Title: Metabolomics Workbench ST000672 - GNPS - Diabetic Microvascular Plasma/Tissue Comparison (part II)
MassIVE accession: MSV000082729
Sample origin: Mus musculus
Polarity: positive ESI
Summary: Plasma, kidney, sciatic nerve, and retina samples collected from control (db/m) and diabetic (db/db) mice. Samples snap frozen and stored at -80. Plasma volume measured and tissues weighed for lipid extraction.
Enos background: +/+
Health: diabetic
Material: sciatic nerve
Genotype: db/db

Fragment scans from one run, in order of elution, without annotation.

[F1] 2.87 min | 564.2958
mass;RA
504.2745;100
443.2213;67
564.2965;36
461.2357;6
161.9631;4
235.9977;1
506.3890;1
309.2755;1
192.9598;1
503.2420;1

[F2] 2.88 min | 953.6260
mass;RA
488.3091;100
953.6244;87
445.2672;17
427.2578;2
892.5547;1
489.3201;1

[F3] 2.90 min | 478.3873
mass;RA
478.3849;100
88.1137;86
380.2273;4
476.8215;2
461.3056;2
355.2267;2
88.0758;1
443.3498;1

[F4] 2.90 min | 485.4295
mass;RA
485.4294;100
100.1135;40
443.2173;5
461.2287;5
294.3143;3
83.0857;3
461.2568;3
192.9554;2
411.2277;2
216.9044;2
466.3075;2
234.9111;2
312.3268;1
175.1519;1
136.9359;1
55.0597;1
59.0636;1
483.8797;1
244.1905;1
379.2270;1
83.0948;1
244.1971;1
427.3952;1
346.9445;1
324.2588;1
312.3138;1

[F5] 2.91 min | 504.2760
mass;RA
504.2784;100
443.2208;54
443.2576;4
161.9662;3
174.9509;2
461.2402;2
136.9324;2
118.9231;2
417.2689;2
487.3625;1
324.2125;1
444.2581;1
88.1146;1
461.2236;1
324.2334;1
339.0011;1
177.1160;1
149.0270;1
100.1158;1
333.1161;1
119.1245;1

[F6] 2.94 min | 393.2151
mass;RA
298.1444;100
376.1881;33
149.0233;26
376.2545;21
150.0292;17
119.0842;17
235.2072;14
376.2709;13
151.0279;10
248.1065;8
235.1057;8
234.2069;7
206.2084;7
281.1587;6
167.0402;6
271.9348;6
88.1096;5
280.1325;5
251.2031;5
333.0863;5
250.1363;4
293.1743;4
292.2084;3
168.0387;3
358.1672;2
191.1793;2
272.9458;2
333.0141;2
332.9472;2
310.1324;2
169.0366;2
280.1715;2
261.1227;2
138.0544;2
127.0858;2
212.9200;2

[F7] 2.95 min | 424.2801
mass;RA
424.2812;100
237.1471;24
239.1494;19
323.2196;11
308.2950;11
407.3386;10
422.2681;8
266.1538;7
133.0846;6
353.3509;4
89.0614;4
325.2829;3
177.1099;2
282.1452;2
88.1122;2
336.3175;1
407.2387;1
407.2586;1
322.2045;1
96.9956;1
375.2956;1
208.1689;1
222.1304;1
213.9293;1
337.2179;1
163.1405;1
266.1322;1
214.9928;1
195.1190;1
383.2502;1
157.1298;1
341.1573;1
323.2449;1

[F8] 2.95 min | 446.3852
mass;RA
446.3887;100
59.0631;25
60.0620;3
405.3127;3
60.0880;2
309.2143;2
100.1142;2
60.0676;2
363.2213;2
302.1473;2
386.2443;1
102.1334;1
263.9516;1
244.1958;1
429.2315;1
429.2959;1
88.1111;1
405.3326;1
387.2505;1
163.1486;1
88.1146;1
60.0821;1

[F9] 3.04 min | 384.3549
mass;RA
324.2319;100
59.0628;40
102.1280;32
255.1192;22
88.1134;15
323.2275;14
288.9307;8
324.2846;7
227.1273;6
100.1101;6
260.8952;6
260.2618;6
73.0307;6
132.1321;2
57.0720;2
125.1153;2
121.1048;2
367.2518;2
367.2789;2
367.3221;2
367.3627;2
349.3189;2
83.0901;2
326.1746;2
56.9660;1
209.1101;1

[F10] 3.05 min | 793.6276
mass;RA
408.3081;100
793.6180;56
250.1768;32
221.1740;24
362.3025;16
406.2932;12
266.1733;11
220.1650;4
689.4963;4
776.5965;4
222.1847;3
244.1853;3
249.1688;2
408.3457;2
689.5323;2
334.3100;2
150.0866;2
81.0201;2
178.1244;1
391.2859;1
206.1569;1
206.1446;1

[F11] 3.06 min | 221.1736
mass;RA
221.1764;100
101.0065;53
82.9995;48
102.9685;30
100.9859;30
143.0200;18
62.9850;18
105.0723;8

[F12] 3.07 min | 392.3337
mass;RA
149.0229;100
150.0262;47
351.3078;27
234.2035;19
167.0347;10
392.3329;9
279.1609;8
204.1933;7
168.0396;7
250.1977;6
280.1630;5
71.0887;4
271.9373;3
232.1885;3
205.2016;3
57.0729;3
346.3432;3
332.3160;2
262.1491;2
162.1479;2
72.0899;2
121.0309;2
113.1336;2
233.1983;2
206.2098;1
114.1364;1
113.1432;1
134.1149;1

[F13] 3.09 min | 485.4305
mass;RA
485.4290;100
324.2304;56
100.1125;52
323.2264;32
384.2482;19
425.2609;10
425.3239;9
83.0878;6
365.2570;6
384.2851;4
365.2968;3
307.2493;3
383.2409;3
444.3076;2
313.2754;2
412.2593;2
309.2134;2
324.2562;2
383.3022;2
342.2460;2
444.2527;2
414.2232;2
381.2821;2
468.3965;1
444.2780;1
424.9796;1
59.0603;1
427.2992;1
55.0632;1
365.2728;1
213.1112;1
468.2972;1
427.2798;1
427.3440;1
425.2379;1
419.2799;1

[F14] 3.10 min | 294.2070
mass;RA
221.1190;100
161.0954;74
203.1027;68
277.1687;48
174.0000;47
277.1809;46
235.1650;38
175.1159;21
193.1040;19
57.0728;19
238.1209;17
151.0493;17
210.1494;16
149.9556;15
147.1185;13
139.0110;13
135.0835;13
179.1056;11
165.0571;11
157.0503;10
84.0787;10
259.1702;9
113.9502;9
193.1099;8
173.9702;7
238.1438;4
234.1400;4
179.1226;4
174.0381;4
171.1345;4
147.0817;3

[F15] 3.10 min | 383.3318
mass;RA
323.2263;100
383.3297;19
341.2377;3
324.2294;1
309.2185;1
365.3154;1

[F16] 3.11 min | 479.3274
mass;RA
479.3225;100
88.1133;57
309.2059;19
419.2253;17
59.0629;10
323.2262;9
89.1159;8
367.1668;6
419.2007;5
383.2635;5
419.3493;4
438.3067;3
369.1613;3
181.1143;2
282.0381;2
59.0727;2
173.0768;2
149.0257;2
462.2950;1
419.1774;1
355.2930;1
57.0716;1

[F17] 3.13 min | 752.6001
mass;RA
408.3082;100
221.1752;34
391.2836;28
250.1773;27
468.2224;22
367.2857;21
689.4999;18
362.3041;16
692.4991;16
266.1708;13
692.4604;9
407.3087;8
631.4935;6
220.1685;4
149.0228;4
632.4631;4
690.5145;4
690.4904;4
248.1560;4
279.1572;3
294.1606;3
630.4911;3
249.2034;3
278.2077;3
615.4706;3
222.1845;3
206.1541;2
616.4642;2
394.1991;2
651.5192;2
648.4803;2
352.3170;2
178.1233;2
81.0207;2
249.1763;2
692.5860;2

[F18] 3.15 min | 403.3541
mass;RA
386.3261;100
59.0638;67
228.1947;64
403.3550;53
244.1946;43
211.1716;37
133.1060;27
69.0730;27
121.1001;25
227.1616;24
163.1473;19
368.3152;18
131.0848;18
111.0394;17
147.1159;15
81.0727;14
149.1309;13
137.0947;12
368.3309;12
111.0849;11
193.1544;11
244.1745;11
105.0722;11
181.1644;11
173.1365;10
209.1889;10
175.1443;9
256.2236;8
130.0542;8
55.0579;8
119.0835;8
209.1696;8
91.0612;8
111.1193;7
191.1545;7
173.1159;7

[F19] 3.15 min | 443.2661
mass;RA
323.2257;100
309.2104;18
383.2467;18
425.3721;5
383.2819;4
341.2369;3
383.3048;1

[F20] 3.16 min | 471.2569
mass;RA
471.2561;100
328.2916;68
436.2893;37
454.3020;19
327.2925;13
413.2696;12
323.2297;3
411.2597;3
127.0125;3
454.3647;2
453.3303;2
57.0719;2
435.2801;1
394.2457;1
329.2306;1
323.2111;1
165.0298;1
454.2797;1
81.0738;1

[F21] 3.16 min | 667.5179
mass;RA
667.5157;100
323.2255;28
309.2104;23
607.4943;22
383.2487;4
365.2323;1
665.3900;1
341.2334;1
649.5066;1
607.3370;1

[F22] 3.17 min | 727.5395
mass;RA
667.5165;100
443.2672;16
309.2099;16
607.4937;14
323.2256;11
727.5380;9
383.2470;5

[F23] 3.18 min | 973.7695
mass;RA
973.7587;100
689.4950;60
913.7311;21
615.4628;12
629.4675;7
629.5004;4
931.7369;2
437.2498;2
931.7728;1
419.2389;1
707.4855;1
615.4218;1

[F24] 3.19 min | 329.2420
mass;RA
329.2419;100
98.9853;14
174.9927;7
252.9998;6
312.2955;5
176.9914;4
250.9999;4
62.0645;3
109.1064;1
312.1824;1
88.1138;1
224.1494;1
311.3039;1
228.1258;1
95.0902;1
193.1243;1

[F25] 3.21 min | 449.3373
mass;RA
449.3385;100
59.0638;46
367.2779;36
389.2581;19
376.3258;12
307.2437;5
408.1988;4
389.2737;3
315.2197;2
104.9994;1
375.2966;1
123.1101;1

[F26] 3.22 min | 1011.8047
mass;RA
1011.8074;100
667.5202;91
653.5070;13
727.4724;9
951.6956;9
635.4938;6
951.7305;4
890.0476;2
477.2909;1
309.2082;1

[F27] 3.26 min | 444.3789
mass;RA
444.3795;100
59.0638;37
324.2316;3
427.3100;3
315.1785;1
323.2279;1
311.2970;1
310.2143;1

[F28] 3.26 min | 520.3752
mass;RA
433.2852;100
520.3789;50
100.1134;11
216.1383;5
375.2048;3
231.1503;3
377.2275;2
83.0878;2
431.9061;2
503.3107;2
376.2257;2
188.1034;1
377.2091;1

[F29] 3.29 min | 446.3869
mass;RA
446.3845;100
59.0631;32
88.1141;11
309.2061;8
60.0675;6
405.3261;6
383.2439;6
60.0815;5
429.3317;4
401.3280;4
369.3591;4
363.1762;4
429.2541;3
211.1797;2
431.2727;2
429.3082;1
342.0239;1

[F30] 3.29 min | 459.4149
mass;RA
74.1004;100
399.2557;88
88.1119;39
412.3818;31
242.1484;29
355.2715;19
339.2159;19
256.2664;17
165.0973;13
59.0644;11
425.3781;7
175.1420;5

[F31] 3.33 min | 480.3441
mass;RA
480.3427;100
88.1140;34
308.3334;20
89.1168;11
326.3423;7
339.2934;7
462.3347;5
59.0634;4
420.1938;4
406.3166;3
462.3214;2
281.0495;2
437.2968;2
371.1030;2
149.0251;1
421.2679;1
308.3577;1
372.9787;1

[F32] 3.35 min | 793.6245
mass;RA
608.5622;100
408.3075;39
732.0790;26
606.5588;24
184.0714;21
250.1725;15
776.5914;14
733.3589;13
733.7373;13
776.4951;7
607.5482;6
279.1374;4
221.1745;4

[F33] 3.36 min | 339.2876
mass;RA
339.2877;100
158.9962;20
321.2108;16
102.1295;13
256.9611;11
219.0137;10
98.9776;8
159.0346;7
151.0773;6
88.1115;5
252.1654;5
174.9372;4
219.0564;4
180.9721;4
279.0594;4
143.1510;3
127.0849;2
252.1811;2
210.1659;2
227.0865;1
170.0985;1
154.0995;1
121.1013;1
95.0832;1

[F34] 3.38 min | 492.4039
mass;RA
102.1281;100
492.4016;56
475.2957;7
434.2866;7
363.1710;5
419.2339;5
100.1140;3
60.0832;2
101.1143;2
433.2686;2
88.1136;1
433.2932;1

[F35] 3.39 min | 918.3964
mass;RA
901.3551;100
807.3138;40
918.3859;32
767.2795;18
689.2333;6
783.2916;4
649.2111;3
377.0578;2
783.2590;2
135.0775;1

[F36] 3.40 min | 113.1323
mass;RA
69.0440;100
71.9387;97
85.0836;44
71.9445;41
56.9685;36
71.9508;20
67.0595;20

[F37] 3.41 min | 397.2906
mass;RA
397.2955;100
285.1667;19
173.0422;17
155.0322;11
88.1155;4
232.9704;4
337.2161;3
338.9649;3
337.2511;3
336.9557;3
310.2109;3
216.9517;2
256.9647;2
309.2273;2
277.0044;2
379.2572;2
379.3279;2
300.9172;1
294.9680;1
276.9691;1
274.9480;1
172.0455;1
338.9439;1
337.3036;1
337.0238;1
59.0623;1
310.1816;1
102.1263;1
137.1472;1
229.2680;1
220.1727;1
216.9302;1
203.1714;1
114.0885;1
197.1313;1
256.9835;1

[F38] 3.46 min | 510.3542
mass;RA
510.3519;100
184.0752;12
369.3310;10
492.3400;6
493.4110;5
492.3619;4
369.3412;4
369.3535;3
104.1147;3
469.3057;2
449.2138;2
433.2729;2
124.9987;1
452.2823;1
88.1121;1
338.3523;1
100.1177;1
59.0597;1
104.1059;1

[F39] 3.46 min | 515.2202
mass;RA
417.2535;100
515.2244;28
432.2718;14
414.2645;6
432.3057;1
125.1028;1
454.9532;1

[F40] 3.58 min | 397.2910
mass;RA
397.2943;100
285.1632;25
173.0422;17
88.1135;17
276.9493;11
155.0297;10
323.2276;7
380.1699;2
379.2733;2
88.0725;2
338.1684;2
228.2698;2
256.9611;1
